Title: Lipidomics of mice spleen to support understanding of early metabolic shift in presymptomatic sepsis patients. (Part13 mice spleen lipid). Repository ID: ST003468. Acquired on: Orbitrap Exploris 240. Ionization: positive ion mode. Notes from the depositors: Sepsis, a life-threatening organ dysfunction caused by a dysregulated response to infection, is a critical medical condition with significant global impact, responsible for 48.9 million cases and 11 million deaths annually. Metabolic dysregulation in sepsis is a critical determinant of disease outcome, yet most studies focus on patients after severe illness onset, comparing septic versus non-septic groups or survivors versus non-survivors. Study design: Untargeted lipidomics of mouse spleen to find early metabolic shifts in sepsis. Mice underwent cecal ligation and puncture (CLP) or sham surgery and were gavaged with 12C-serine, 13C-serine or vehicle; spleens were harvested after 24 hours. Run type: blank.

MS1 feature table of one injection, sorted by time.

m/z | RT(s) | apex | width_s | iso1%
1079.003 | 808 | 1.6e5 | 5 | -
789.579 | 808 | 1.6e5 | 14 | -
921.018 | 808 | 1.5e5 | 6 | -
1314.471 | 808 | 1.4e5 | 5 | 136
720.538 | 808 | 1.2e5 | 9 | -
784.018 | 808 | 2.1e5 | 4 | -
792.307 | 808 | 1.9e5 | 3 | -
750.707 | 808 | 1.9e5 | 6 | -
1090.410 | 808 | 1.9e5 | 5 | -
750.850 | 808 | 1.8e5 | 7 | -
1343.742 | 808 | 1.7e5 | 5 | -
1358.005 | 808 | 1.6e5 | 5 | 88
844.131 | 808 | 1.5e5 | 4 | -
767.289 | 808 | 1.4e5 | 5 | -
1113.425 | 808 | 1.3e5 | 4 | -
864.525 | 808 | 1.3e5 | 18 | -
1373.013 | 808 | 1.0e5 | 3 | -
418.880 | 808 | 8.8e4 | 50 | -
940.700 | 809 | 2.1e5 | 5 | -
1090.208 | 809 | 2.1e5 | 5 | -
901.671 | 809 | 1.9e5 | 5 | 102
1089.807 | 809 | 1.9e5 | 5 | 74
792.166 | 809 | 1.9e5 | 6 | -
1113.625 | 809 | 1.9e5 | 5 | -
775.724 | 809 | 1.5e5 | 3 | -
800.597 | 809 | 1.4e5 | 4 | -
1372.762 | 809 | 1.4e5 | 4 | -
369.428 | 809 | 1.3e5 | 10 | -
1034.824 | 809 | 9.4e4 | 12 | -
800.456 | 810 | 2.1e5 | 4 | -
1102.018 | 810 | 2.0e5 | 5 | -
931.027 | 810 | 1.6e5 | 4 | -
800.313 | 810 | 1.6e5 | 5 | -
1113.827 | 810 | 1.5e5 | 4 | -
902.173 | 810 | 1.5e5 | 5 | -
930.860 | 810 | 1.4e5 | 6 | -
1101.414 | 810 | 1.3e5 | 3 | 81
921.520 | 810 | 1.3e5 | 5 | -
1136.439 | 810 | 1.3e5 | 5 | -
800.885 | 810 | 8.6e4 | 3 | -
1148.449 | 810 | 2.0e5 | 3 | -
841.622 | 810 | 1.8e5 | 6 | -
940.535 | 810 | 1.8e5 | 5 | -
1147.850 | 810 | 1.8e5 | 3 | -
1125.232 | 810 | 1.5e5 | 4 | -
800.744 | 810 | 1.4e5 | 3 | -
1159.857 | 810 | 1.3e5 | 6 | -
1136.643 | 810 | 1.3e5 | 4 | -
590.551 | 810 | 1.2e5 | 14 | -
825.044 | 810 | 1.1e5 | 3 | -
894.659 | 810 | 1.0e5 | 11 | -
1148.652 | 810 | 9.9e4 | 3 | -
869.145 | 810 | 9.1e4 | 5 | -
419.316 | 810 | 8.7e4 | 30 | -
950.374 | 811 | 2.2e5 | 3 | -
959.883 | 811 | 2.0e5 | 4 | -
940.365 | 811 | 1.9e5 | 4 | -
825.331 | 811 | 1.9e5 | 5 | -
1387.274 | 811 | 1.9e5 | 4 | -
1401.782 | 811 | 1.8e5 | 3 | -
959.713 | 811 | 1.8e5 | 3 | 70
1113.024 | 811 | 1.5e5 | 4 | -
1171.466 | 811 | 1.5e5 | 4 | -
1387.523 | 811 | 1.5e5 | 3 | -
1416.043 | 811 | 1.4e5 | 3 | -
817.183 | 811 | 1.4e5 | 4 | -
808.749 | 811 | 1.3e5 | 3 | -
576.535 | 811 | 1.3e5 | 12 | -
731.926 | 811 | 1.1e5 | 4 | -
1430.557 | 811 | 1.1e5 | 3 | -
926.688 | 811 | 7.9e4 | 10 | -
842.059 | 811 | 7.9e4 | 5 | -
1136.243 | 811 | 2.1e5 | 4 | -
338.342 | 811 | 1.8e5 | 20 | -
808.892 | 811 | 1.7e5 | 6 | -
950.206 | 811 | 1.7e5 | 4 | -
817.041 | 811 | 1.6e5 | 4 | -
1136.842 | 811 | 1.5e5 | 4 | -
841.772 | 811 | 1.5e5 | 3 | -
1182.872 | 811 | 1.3e5 | 3 | -
1148.052 | 811 | 1.3e5 | 3 | -
833.765 | 811 | 1.2e5 | 3 | -
1183.476 | 811 | 1.1e5 | 3 | -
475.414 | 811 | 1.0e5 | 13 | -
1160.259 | 811 | 9.7e4 | 5 | -
1430.805 | 811 | 7.9e4 | 3 | -
979.564 | 811 | 7.7e4 | 4 | -
508.457 | 811 | 7.3e4 | 5 | -
988.902 | 812 | 1.5e5 | 5 | 113
1171.667 | 812 | 1.5e5 | 4 | -
979.228 | 812 | 1.4e5 | 4 | -
1171.265 | 812 | 1.4e5 | 3 | -
989.069 | 812 | 1.2e5 | 3 | -
998.909 | 812 | 1.2e5 | 4 | -
841.914 | 812 | 1.1e5 | 5 | -
1194.482 | 812 | 1.1e5 | 5 | -
552.483 | 812 | 9.7e4 | 4 | -
986.243 | 812 | 9.4e4 | 9 | -
1194.887 | 813 | 1.5e5 | 4 | -
1183.076 | 813 | 1.3e5 | 3 | -
875.651 | 813 | 1.2e5 | 13 | -
1008.247 | 813 | 1.2e5 | 5 | -
1018.087 | 813 | 1.2e5 | 3 | -
238.099 | 813 | 1.1e5 | 49 | -
1217.901 | 813 | 1.0e5 | 3 | -
840.125 | 813 | 9.4e4 | 9 | -
927.188 | 813 | 9.3e4 | 8 | -
520.486 | 813 | 7.7e4 | 10 | -
1206.292 | 813 | 1.7e5 | 5 | 47
858.499 | 813 | 1.3e5 | 4 | -
557.349 | 813 | 9.2e4 | 6 | -
970.737 | 813 | 8.8e4 | 5 | -
201.008 | 813 | 6.3e4 | 4 | -
978.761 | 814 | 1.8e5 | 18 | 65
925.271 | 814 | 1.5e5 | 15 | -
1020.844 | 814 | 1.3e5 | 12 | -
753.564 | 814 | 1.3e5 | 9 | -
989.404 | 814 | 9.8e4 | 5 | -
992.812 | 814 | 9.7e4 | 35 | 74
745.261 | 814 | 9.0e4 | 51 | -
695.019 | 814 | 7.4e4 | 4 | -
636.479 | 814 | 7.3e4 | 25 | -
577.538 | 814 | 6.7e4 | 3 | -
908.672 | 814 | 6.5e4 | 5 | -
984.724 | 815 | 1.0e5 | 12 | -
883.519 | 815 | 1.0e5 | 4 | -
609.380 | 815 | 1.0e5 | 4 | -
811.604 | 815 | 7.8e4 | 7 | -
321.264 | 815 | 6.1e4 | 4 | -
836.956 | 815 | 5.1e4 | 5 | -
712.608 | 815 | 1.9e5 | 5 | 51
999.290 | 815 | 1.9e5 | 22 | -
868.645 | 815 | 1.0e5 | 8 | -
714.587 | 815 | 9.5e4 | 28 | -
543.842 | 815 | 9.1e4 | 8 | -
424.897 | 815 | 8.0e4 | 84 | -
1035.828 | 815 | 7.3e4 | 7 | -
985.247 | 816 | 1.6e5 | 7 | -
1040.327 | 816 | 1.2e5 | 8 | -
941.705 | 816 | 1.2e5 | 7 | -
717.564 | 816 | 1.1e5 | 7 | -
779.241 | 816 | 9.5e4 | 27 | -
1042.334 | 816 | 7.7e4 | 13 | -
510.400 | 816 | 6.9e4 | 108 | -
776.574 | 817 | 9.7e4 | 34 | -
598.222 | 817 | 7.9e4 | 20 | -
346.009 | 817 | 7.1e4 | 4 | -
686.554 | 817 | 7.1e4 | 14 | -
801.586 | 817 | 6.3e4 | 9 | -
894.999 | 817 | 6.2e4 | 7 | -
636.555 | 817 | 6.2e4 | 16 | -
402.358 | 817 | 5.9e4 | 4 | -
914.676 | 817 | 5.5e4 | 5 | -
740.221 | 817 | 1.3e5 | 15 | -
571.461 | 817 | 5.3e4 | 4 | -
1174.354 | 818 | 1.8e5 | 4 | 116
728.495 | 818 | 1.5e5 | 35 | -
662.498 | 818 | 1.2e5 | 18 | 78
803.250 | 818 | 1.1e5 | 5 | -
927.271 | 818 | 9.0e4 | 17 | -
740.640 | 818 | 8.7e4 | 3 | -
697.654 | 818 | 7.4e4 | 3 | -
225.043 | 818 | 7.3e4 | 143 | -
1299.354 | 818 | 6.9e4 | 5 | -
642.479 | 818 | 6.9e4 | 79 | -
701.192 | 818 | 6.5e4 | 5 | -
617.384 | 818 | 5.2e4 | 5 | -
408.368 | 819 | 1.0e5 | 175 | -
425.915 | 819 | 8.1e4 | 83 | -
876.531 | 819 | 7.7e4 | 14 | -
557.445 | 819 | 7.7e4 | 9 | -
832.240 | 819 | 7.5e4 | 24 | -
600.519 | 819 | 7.2e4 | 7 | -
521.828 | 819 | 6.8e4 | 7 | -
388.410 | 819 | 6.0e4 | 5 | -
748.542 | 819 | 1.7e5 | 32 | -
936.749 | 819 | 1.2e5 | 35 | -
802.248 | 819 | 9.6e4 | 5 | -
851.253 | 819 | 8.9e4 | 39 | -
1215.748 | 819 | 7.5e4 | 18 | -
477.302 | 819 | 6.4e4 | 3 | -
565.855 | 819 | 6.2e4 | 6 | -
298.347 | 819 | 5.3e4 | 4 | -
820.278 | 820 | 1.1e5 | 9 | -
666.002 | 820 | 7.8e4 | 7 | -
718.530 | 820 | 7.3e4 | 7 | -
309.227 | 820 | 6.9e4 | 92 | -
447.118 | 820 | 6.8e4 | 6 | -
201.008 | 820 | 6.6e4 | 24 | -
1297.348 | 820 | 5.9e4 | 6 | -
640.588 | 821 | 1.3e5 | 30 | -
739.887 | 821 | 8.2e4 | 8 | -
927.690 | 821 | 8.1e4 | 9 | -
607.459 | 821 | 7.9e4 | 9 | -
694.522 | 821 | 6.8e4 | 7 | -
591.496 | 821 | 1.5e5 | 8 | 35
868.643 | 821 | 9.6e4 | 3 | -
688.521 | 821 | 8.8e4 | 28 | -
955.707 | 821 | 7.1e4 | 6 | -
808.590 | 821 | 6.7e4 | 4 | -
637.468 | 821 | 6.1e4 | 11 | -
363.311 | 821 | 5.9e4 | 8 | -
970.738 | 821 | 5.3e4 | 5 | -
982.258 | 822 | 1.8e5 | 6 | -
774.564 | 822 | 1.1e5 | 19 | -
425.363 | 822 | 1.0e5 | 24 | -
615.456 | 822 | 8.2e4 | 16 | -
469.329 | 822 | 6.8e4 | 5 | -
1216.750 | 822 | 6.1e4 | 5 | -
703.508 | 822 | 4.8e4 | 7 | -
734.529 | 823 | 8.2e4 | 14 | -
535.335 | 823 | 7.6e4 | 18 | -
926.684 | 823 | 6.6e4 | 6 | -
721.207 | 823 | 6.3e4 | 3 | -
719.533 | 823 | 6.1e4 | 7 | -
1190.338 | 823 | 5.6e4 | 8 | -
753.566 | 823 | 5.1e4 | 5 | -
611.186 | 823 | 1.4e5 | 48 | -
222.113 | 823 | 1.1e5 | 42 | -
782.579 | 823 | 7.3e4 | 7 | -
666.464 | 823 | 6.9e4 | 40 | -
224.063 | 823 | 5.9e4 | 5 | -
310.009 | 823 | 5.2e4 | 5 | -
760.550 | 824 | 6.3e4 | 3 | -
686.504 | 824 | 5.8e4 | 16 | -
413.266 | 824 | 5.3e4 | 8 | -
742.619 | 825 | 8.4e4 | 11 | -
703.545 | 825 | 7.1e4 | 43 | -
1400.999 | 825 | 6.2e4 | 7 | -
551.632 | 825 | 5.2e4 | 5 | -
754.656 | 825 | 7.4e4 | 7 | -
210.110 | 825 | 6.4e4 | 9 | -
695.021 | 825 | 6.1e4 | 11 | -
856.306 | 825 | 4.8e4 | 5 | -
922.289 | 826 | 1.1e5 | 3 | 78
509.541 | 826 | 7.7e4 | 3 | -
224.956 | 826 | 6.5e4 | 14 | -
980.280 | 826 | 5.5e4 | 16 | -
780.571 | 827 | 8.2e4 | 11 | -
819.599 | 827 | 6.9e4 | 12 | -
661.497 | 827 | 6.4e4 | 4 | -
557.445 | 827 | 5.9e4 | 9 | -
626.660 | 827 | 5.5e4 | 11 | -
585.477 | 827 | 4.9e4 | 7 | -
520.486 | 827 | 9.2e4 | 23 | -
835.222 | 827 | 8.0e4 | 14 | -
759.900 | 827 | 7.3e4 | 7 | -
439.382 | 827 | 7.0e4 | 75 | -
796.580 | 827 | 6.3e4 | 14 | -
698.593 | 828 | 1.2e5 | 11 | -
725.397 | 828 | 8.3e4 | 3 | -
498.452 | 828 | 8.2e4 | 20 | -
236.168 | 828 | 8.0e4 | 67 | -
803.590 | 828 | 7.6e4 | 11 | -
659.481 | 828 | 6.5e4 | 19 | -
701.861 | 828 | 6.1e4 | 7 | -
487.393 | 828 | 5.9e4 | 17 | -
1191.338 | 828 | 4.9e4 | 6 | -
736.629 | 829 | 8.9e4 | 35 | -
513.322 | 829 | 7.5e4 | 102 | -
604.456 | 829 | 6.8e4 | 7 | -
731.535 | 829 | 6.7e4 | 5 | -
226.891 | 829 | 6.5e4 | 78 | -
579.863 | 829 | 5.1e4 | 11 | -
762.560 | 829 | 4.9e4 | 12 | -
682.486 | 829 | 2.0e5 | 52 | -
736.457 | 829 | 8.4e4 | 14 | -
791.588 | 829 | 5.9e4 | 7 | -
1013.752 | 829 | 5.6e4 | 7 | -
1042.769 | 829 | 5.6e4 | 3 | -
568.348 | 829 | 5.0e4 | 4 | -
357.927 | 830 | 6.6e4 | 20 | -
477.301 | 830 | 6.5e4 | 13 | -
465.129 | 830 | 6.0e4 | 30 | -
226.159 | 831 | 8.2e4 | 118 | -
779.580 | 831 | 7.8e4 | 9 | -
334.915 | 831 | 6.8e4 | 47 | -
371.979 | 831 | 6.1e4 | 10 | -
894.664 | 831 | 5.7e4 | 5 | 91
521.829 | 831 | 5.4e4 | 9 | -
668.619 | 831 | 1.8e5 | 47 | -
1012.288 | 831 | 8.3e4 | 3 | -
728.602 | 831 | 7.7e4 | 40 | -
952.701 | 831 | 5.3e4 | 5 | -
697.654 | 832 | 8.3e4 | 36 | -
1011.291 | 832 | 7.6e4 | 3 | -
892.297 | 832 | 6.8e4 | 22 | 70
327.008 | 832 | 6.1e4 | 14 | -
685.618 | 832 | 6.0e4 | 3 | -
570.435 | 832 | 5.6e4 | 5 | -
922.771 | 832 | 1.3e5 | 8 | 78
629.555 | 832 | 8.9e4 | 17 | -
682.180 | 832 | 8.4e4 | 28 | -
955.759 | 832 | 8.3e4 | 6 | -
746.561 | 832 | 6.4e4 | 18 | -
672.527 | 832 | 5.5e4 | 10 | -
795.579 | 832 | 5.2e4 | 5 | -
950.801 | 833 | 2.2e5 | 6 | 60
978.835 | 833 | 1.0e5 | 7 | 85
633.507 | 833 | 1.0e5 | 15 | -
926.687 | 833 | 8.7e4 | 65 | -
1006.865 | 833 | 8.2e4 | 3 | 68
649.480 | 833 | 7.5e4 | 5 | -
1068.647 | 833 | 5.8e4 | 6 | -
261.131 | 833 | 5.5e4 | 16 | -
756.634 | 834 | 1.6e5 | 9 | -
969.736 | 834 | 8.1e4 | 18 | -
453.343 | 834 | 6.7e4 | 57 | -
281.051 | 834 | 5.2e4 | 4 | -
607.458 | 834 | 5.1e4 | 4 | -
684.613 | 834 | 9.8e4 | 12 | -
670.597 | 834 | 7.6e4 | 6 | -
927.727 | 834 | 7.2e4 | 5 | 85
1281.315 | 834 | 6.7e4 | 3 | -
652.411 | 834 | 6.4e4 | 26 | -
628.464 | 834 | 6.1e4 | 17 | -
628.551 | 835 | 2.0e5 | 16 | -
1059.275 | 835 | 1.3e5 | 13 | -
941.703 | 835 | 7.2e4 | 12 | -
996.605 | 835 | 7.2e4 | 71 | -
724.041 | 835 | 6.8e4 | 14 | -
736.474 | 835 | 6.7e4 | 11 | -
772.688 | 835 | 6.1e4 | 7 | -
703.508 | 835 | 5.4e4 | 7 | -
684.577 | 835 | 5.0e4 | 13 | -
669.622 | 836 | 1.2e5 | 41 | -
626.236 | 836 | 1.1e5 | 40 | -
817.944 | 836 | 9.8e4 | 5 | -
820.277 | 836 | 8.6e4 | 11 | -
220.039 | 836 | 7.2e4 | 25 | -
776.473 | 836 | 7.1e4 | 84 | -
321.264 | 836 | 6.9e4 | 77 | -
579.362 | 836 | 6.7e4 | 9 | -
623.803 | 836 | 5.6e4 | 9 | -
672.491 | 836 | 5.4e4 | 19 | -
812.699 | 836 | 5.4e4 | 6 | -
469.296 | 836 | 7.8e4 | 16 | -
1007.725 | 836 | 6.9e4 | 26 | -
543.842 | 836 | 6.8e4 | 22 | -
305.303 | 836 | 6.6e4 | 28 | -
895.000 | 836 | 5.8e4 | 6 | -
1262.377 | 837 | 1.5e5 | 3 | 96
1249.375 | 837 | 1.5e5 | 3 | 82
836.957 | 837 | 1.4e5 | 5 | -
628.382 | 837 | 1.0e5 | 45 | -
335.279 | 837 | 1.0e5 | 29 | -
707.495 | 837 | 8.9e4 | 43 | -
739.887 | 837 | 8.5e4 | 36 | -
1261.372 | 837 | 8.4e4 | 3 | -
661.497 | 837 | 8.1e4 | 10 | -
312.363 | 837 | 8.0e4 | 78 | -
694.522 | 837 | 7.9e4 | 12 | -
487.393 | 837 | 6.2e4 | 8 | -
527.403 | 837 | 6.0e4 | 11 | -
1248.371 | 838 | 1.2e5 | 5 | -
745.547 | 838 | 9.4e4 | 22 | -
937.753 | 838 | 8.6e4 | 31 | -
810.705 | 838 | 8.1e4 | 5 | -
291.253 | 838 | 5.5e4 | 9 | -
601.375 | 838 | 5.3e4 | 6 | -
413.266 | 838 | 5.1e4 | 7 | -
522.597 | 838 | 1.1e5 | 35 | -
550.629 | 838 | 9.4e4 | 27 | -
837.292 | 838 | 9.2e4 | 16 | -
856.304 | 838 | 8.9e4 | 11 | 85
656.583 | 838 | 7.4e4 | 20 | -
759.901 | 838 | 6.9e4 | 7 | -
537.168 | 838 | 6.8e4 | 18 | -
1014.251 | 838 | 6.6e4 | 8 | -
1020.698 | 838 | 6.4e4 | 65 | -
953.582 | 838 | 6.0e4 | 6 | -
699.516 | 838 | 5.0e4 | 4 | -
696.650 | 839 | 1.5e5 | 55 | -
499.314 | 839 | 1.3e5 | 5 | 39
720.538 | 839 | 9.4e4 | 47 | -
927.188 | 839 | 8.8e4 | 38 | -
695.021 | 839 | 7.9e4 | 7 | -
701.192 | 839 | 7.8e4 | 14 | -
224.956 | 839 | 7.0e4 | 22 | -
251.185 | 839 | 6.6e4 | 9 | -
598.222 | 839 | 6.3e4 | 57 | -
363.311 | 839 | 6.1e4 | 61 | -
801.587 | 840 | 6.7e4 | 3 | -
1057.277 | 840 | 1.9e5 | 4 | 92
1056.277 | 840 | 1.6e5 | 9 | -
1097.399 | 840 | 9.9e4 | 3 | -
811.604 | 840 | 9.5e4 | 26 | -
754.656 | 840 | 6.8e4 | 41 | -
955.706 | 840 | 6.3e4 | 10 | -
925.272 | 840 | 5.6e4 | 8 | -
716.522 | 841 | 1.0e5 | 12 | -
726.624 | 841 | 9.5e4 | 31 | -
797.929 | 841 | 7.2e4 | 42 | -
721.206 | 841 | 6.9e4 | 7 | -
832.608 | 841 | 6.7e4 | 5 | -
588.553 | 841 | 6.6e4 | 51 | -
1117.354 | 841 | 5.7e4 | 9 | -
584.358 | 841 | 5.5e4 | 13 | -
631.194 | 841 | 5.4e4 | 24 | -
777.576 | 842 | 7.6e4 | 3 | -
